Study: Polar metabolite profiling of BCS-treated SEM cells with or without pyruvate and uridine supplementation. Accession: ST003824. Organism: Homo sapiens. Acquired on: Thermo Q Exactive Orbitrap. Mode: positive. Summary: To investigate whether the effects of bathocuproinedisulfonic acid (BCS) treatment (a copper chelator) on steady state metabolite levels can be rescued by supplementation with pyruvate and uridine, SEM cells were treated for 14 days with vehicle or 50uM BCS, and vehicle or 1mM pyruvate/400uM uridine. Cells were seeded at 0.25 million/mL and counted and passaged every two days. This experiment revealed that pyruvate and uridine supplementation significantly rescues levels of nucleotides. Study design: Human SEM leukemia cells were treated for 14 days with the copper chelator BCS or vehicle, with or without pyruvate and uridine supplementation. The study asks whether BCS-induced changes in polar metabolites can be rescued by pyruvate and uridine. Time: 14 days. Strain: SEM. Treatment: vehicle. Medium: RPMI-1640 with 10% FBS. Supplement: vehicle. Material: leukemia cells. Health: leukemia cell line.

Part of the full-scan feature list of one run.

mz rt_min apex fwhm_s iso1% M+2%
253.096 14.10 6.9e4 23 - -
715.052 14.10 4.4e4 22 - -
213.148 14.10 3.9e4 409 - -
130.097 14.13 2.2e5 20 - -
187.131 14.13 8.1e4 22 - -
175.108 14.13 8.0e4 25 - -
175.106 14.13 7.3e4 15 - -
175.134 14.13 5.7e4 11 - -
857.459 14.13 5.2e4 23 - -
621.312 14.13 5.1e4 20 - -
125.038 14.13 5.0e4 307 - -
213.074 14.13 4.7e4 17 - -
371.019 14.13 4.4e4 14 - -
993.899 14.13 3.9e4 28 - -
176.116 14.15 5.2e5 22 5 -
197.100 14.15 4.5e5 18 - -
158.092 14.15 3.0e5 22 - -
207.109 14.15 2.3e5 18 - -
219.082 14.15 1.6e5 17 - -
185.120 14.15 1.1e5 12 - -
366.064 14.15 9.9e4 15 - -
779.693 14.15 6.6e4 37 - -
157.108 14.15 6.0e4 18 - -
611.178 14.15 4.2e4 80 - -
827.748 14.15 3.9e4 14 - -
184.130 14.18 2.5e5 20 - -
175.112 14.18 2.4e5 15 - -
70.065 14.18 1.6e5 12 - -
138.105 14.18 1.2e5 18 - -
167.103 14.18 1.2e5 18 - -
75.075 14.18 8.8e4 14 - -
714.470 14.18 5.9e4 12 - -
175.058 14.18 5.7e4 22 - -
179.090 14.18 5.7e4 26 - -
218.186 14.20 2.1e5 26 - -
175.128 14.20 1.5e5 14 - -
175.129 14.20 1.1e5 5 - -
714.552 14.20 8.2e4 32 - -
558.983 14.20 8.2e4 17 - -
580.952 14.20 7.3e4 14 - -
122.084 14.20 4.6e4 23 - -
993.498 14.20 4.3e4 26 - -
263.103 14.20 4.1e4 17 - -
72.081 14.23 2.6e5 280 - -
175.126 14.23 1.7e5 23 - -
185.135 14.23 1.1e5 17 - -
238.114 14.23 5.5e4 22 - -
157.086 14.23 4.1e4 297 - -
709.641 14.25 5.6e4 12 - -
828.584 14.25 4.2e4 34 - -
293.174 14.28 4.1e4 140 - -
175.131 14.28 4.0e4 15 - -
828.250 14.31 8.1e4 11 - -
779.874 14.31 4.9e4 9 - -
710.357 14.33 6.6e4 29 - -
779.601 14.33 6.5e4 5 - -
428.033 14.36 4.6e4 14 - -
710.500 14.41 4.0e4 19 - -
723.969 14.46 7.8e4 16 - -
745.939 14.51 5.9e4 14 - -
621.313 14.59 5.3e4 8 - -
189.134 14.62 9.5e4 20 - -
521.062 14.64 1.4e5 17 23 -
539.992 14.64 6.0e4 39 - -
710.500 14.67 3.8e4 12 - -
88.075 14.80 5.1e5 348 - -
164.066 14.93 1.9e5 444 10 -
182.165 14.93 6.8e4 301 - -
200.164 14.95 5.3e4 396 - -
210.196 14.95 4.2e4 249 - -
464.370 14.95 4.2e4 133 - -
172.133 14.98 1.7e5 460 - -
431.381 14.98 4.8e4 110 - -
257.932 15.19 1.4e5 15 - -
830.584 15.21 4.9e4 19 - -
262.887 15.24 6.1e4 19 - -
475.968 15.29 6.7e4 17 - -
450.928 15.29 4.3e4 12 - -
456.936 15.32 2.0e5 19 18 -
429.998 15.34 1.7e5 14 - -
434.954 15.34 9.7e4 14 - -
497.950 15.34 5.3e4 19 - -
472.910 15.34 4.2e4 17 - -
296.044 15.39 5.8e4 110 - -
87.104 15.39 4.6e4 179 - -
116.045 15.42 1.5e5 40 - -
168.138 15.44 4.2e4 252 - -
134.056 15.47 8.5e4 48 - -
190.049 15.55 6.5e4 465 - -
276.194 15.60 4.3e4 229 - -
89.107 15.70 2.1e5 266 - -
252.996 15.76 5.1e4 346 - -
798.990 15.86 7.7e4 22 38 24
311.943 16.30 5.5e4 126 - -
176.103 16.46 1.0e5 33 - -
183.078 16.51 4.0e4 395 - -
256.983 16.56 3.8e4 139 - -
274.993 16.64 5.7e4 120 - -
367.091 16.64 3.9e4 97 - -
158.165 16.66 3.6e5 81 - -
